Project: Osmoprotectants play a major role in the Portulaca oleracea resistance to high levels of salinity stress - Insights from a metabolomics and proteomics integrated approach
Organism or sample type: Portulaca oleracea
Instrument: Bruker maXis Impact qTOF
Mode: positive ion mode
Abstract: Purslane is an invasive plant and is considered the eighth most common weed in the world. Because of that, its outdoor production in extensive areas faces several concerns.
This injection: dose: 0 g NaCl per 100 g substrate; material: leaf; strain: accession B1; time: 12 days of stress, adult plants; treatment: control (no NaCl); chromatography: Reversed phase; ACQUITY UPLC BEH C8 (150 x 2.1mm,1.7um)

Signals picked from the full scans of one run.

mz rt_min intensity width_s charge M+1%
465.351 6.74 1.5e3 12 - -
700.512 6.74 9.3e2 14 3 154
960.526 6.75 1.0e3 4 - -
1071.273 6.76 8.1e2 10 - -
739.204 6.76 8.0e2 5 - -
836.611 6.78 8.3e2 22 - -
778.570 6.79 1.0e3 51 - -
791.622 6.79 8.3e2 4 - -
383.367 6.80 9.0e2 4 - -
894.654 6.80 9.0e2 18 - -
777.899 6.80 8.9e2 8 - -
781.060 6.80 8.5e2 6 - -
913.999 6.80 8.3e2 8 - -
313.276 6.81 1.0e3 10 - -
983.704 6.81 1.0e3 2 1 77
842.668 6.82 9.2e2 13 - -
377.329 6.82 8.1e2 9 - -
719.858 6.84 9.4e2 28 - -
371.101 6.84 8.0e2 5 - -
954.694 6.84 9.6e2 6 - -
331.003 6.84 7.9e2 4 - -
952.360 6.85 8.2e2 11 - -
360.324 6.85 8.0e2 23 - -
897.145 6.87 1.0e3 56 - -
797.247 6.87 8.2e2 10 - -
681.832 6.87 8.0e2 4 - -
359.316 6.87 8.0e2 13 - -
310.202 6.88 8.1e2 12 - -
836.277 6.89 1.4e3 88 - -
1010.403 6.89 1.0e3 6 - -
299.163 6.89 8.5e2 7 - -
913.667 6.89 1.1e3 27 - -
315.157 6.90 1.1e3 14 - -
431.242 6.90 8.9e2 8 - -
777.900 6.90 8.2e2 3 - -
722.518 6.90 8.0e2 18 - -
661.816 6.90 8.0e2 9 - -
354.285 6.91 1.0e3 18 - -
495.834 6.91 9.5e2 20 - -
874.641 6.91 9.3e2 11 - -
